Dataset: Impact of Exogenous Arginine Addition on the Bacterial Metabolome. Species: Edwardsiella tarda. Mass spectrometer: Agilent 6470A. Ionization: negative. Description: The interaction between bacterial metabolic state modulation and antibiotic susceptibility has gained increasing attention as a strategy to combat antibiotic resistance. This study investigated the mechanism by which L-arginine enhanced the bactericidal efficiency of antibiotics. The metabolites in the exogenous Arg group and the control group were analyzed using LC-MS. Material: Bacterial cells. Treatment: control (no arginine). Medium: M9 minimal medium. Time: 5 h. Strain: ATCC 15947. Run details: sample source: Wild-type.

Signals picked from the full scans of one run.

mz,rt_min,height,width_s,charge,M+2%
179.0342,5.43,1.9e6,4,-,-
484.2775,5.43,1.8e6,5,-,-
257.0678,5.43,1.6e6,4,-,-
363.1196,5.43,1.5e6,4,-,-
552.2289,5.43,1.5e6,4,1,-
502.2879,5.43,1.4e6,4,-,-
302.1508,5.43,1.2e6,4,-,-
259.1297,5.43,1.2e6,7,-,-
492.2826,5.43,1.1e6,4,-,-
501.2678,5.43,1.1e6,5,-,-
401.2401,5.43,9.8e5,9,-,-
813.4035,5.43,8.4e5,4,1,-
386.1583,5.43,7.9e5,5,-,-
614.2447,5.43,7.0e5,4,-,-
358.1983,5.44,4.8e6,5,1,-
373.1152,5.44,2.8e6,4,1,-
419.1207,5.44,1.8e6,4,-,-
263.1400,5.44,1.4e6,4,-,-
385.2456,5.44,1.2e6,4,-,-
380.1808,5.44,9.8e5,5,-,-
428.2509,5.45,2.7e6,6,1,-
283.0835,5.45,2.3e6,5,-,-
806.9128,5.45,1.8e6,4,2,-
151.0390,5.45,1.8e6,5,-,-
556.2977,5.45,1.6e6,4,-,-
241.0727,5.45,1.3e6,7,-,-
544.2991,5.45,1.3e6,5,-,-
458.2621,5.45,1.1e6,5,-,-
356.1475,5.45,9.8e5,7,-,-
216.9924,5.45,8.7e5,32,-,-
422.1568,5.45,8.5e5,5,-,-
394.1958,5.45,8.3e5,5,-,-
812.3816,5.45,8.2e5,4,-,-
343.1983,5.45,7.9e5,7,-,-
293.1142,5.45,6.7e5,3,-,-
283.0698,5.46,2.3e6,4,-,-
515.2831,5.46,1.9e6,4,-,-
756.3912,5.46,1.2e6,4,1,-
492.2098,5.46,9.1e5,4,-,-
171.0918,5.46,8.5e5,4,-,-
240.9737,5.46,8.4e5,16,-,-
217.0121,5.46,8.4e5,5,-,-
233.1027,5.46,7.4e5,4,-,-
316.1873,5.46,7.2e5,5,-,-
196.9835,5.46,7.2e5,16,-,-
149.0233,5.47,3.8e6,4,-,-
243.1710,5.47,2.9e6,5,-,-
489.2717,5.47,1.7e6,4,1,-
169.9908,5.47,1.5e6,4,-,-
126.0007,5.47,1.4e6,4,-,-
878.4370,5.47,1.1e6,4,-,-
286.1771,5.47,8.9e5,5,-,-
285.0911,5.47,7.5e5,3,-,-
584.7847,5.48,3.4e6,4,2,-
527.2123,5.48,2.4e6,4,1,-
684.3581,5.48,1.9e6,5,1,-
295.9114,5.48,1.8e6,4,-,-
236.9986,5.48,1.7e6,32,-,-
856.9484,5.48,1.7e6,4,-,-
502.3045,5.48,1.0e6,7,-,-
500.2726,5.48,1.0e6,12,-,-
704.3273,5.48,1.0e6,4,1,-
687.3330,5.48,9.6e5,5,-,-
867.4967,5.48,7.8e5,3,-,-
627.3361,5.48,7.3e5,4,-,-
456.2830,5.48,7.3e5,10,-,-
442.1956,5.48,6.8e5,4,-,-
344.1823,5.49,2.5e6,5,-,-
1170.5786,5.49,1.7e6,4,1,-
912.4711,5.49,1.4e6,5,1,-
697.3536,5.49,1.2e6,4,1,-
369.1776,5.49,1.1e6,5,-,-
541.2991,5.49,8.4e5,4,-,-
273.1455,5.49,7.2e5,4,-,-
599.3410,5.49,7.0e5,4,-,-
575.7972,5.49,6.4e5,4,-,-
631.3482,5.50,3.0e6,4,1,-
221.0450,5.50,2.5e6,4,-,-
228.9902,5.50,1.3e6,15,-,-
212.0533,5.50,1.2e6,5,-,-
276.1238,5.50,7.0e5,3,-,-
383.2297,5.50,6.7e5,5,-,-
316.1664,5.50,6.4e5,3,-,-
454.2668,5.51,4.0e6,8,1,-
411.2610,5.51,2.8e6,4,1,-
615.3363,5.51,1.8e6,4,1,-
1042.5201,5.51,1.7e6,5,1,-
772.3860,5.51,1.7e6,7,1,-
272.9802,5.51,1.4e6,23,-,-
486.2356,5.51,1.1e6,4,1,-
294.9515,5.51,9.0e5,6,-,-
499.2887,5.51,8.8e5,9,-,-
447.2244,5.51,7.9e5,4,-,-
971.4829,5.51,7.6e5,3,-,-
364.1878,5.51,7.0e5,4,-,-
401.2036,5.51,6.9e5,6,-,-
594.2780,5.51,6.8e5,5,-,-
472.2412,5.51,6.4e5,12,-,-
159.0652,5.52,4.5e6,4,-,-
212.9967,5.52,2.8e6,40,-,-
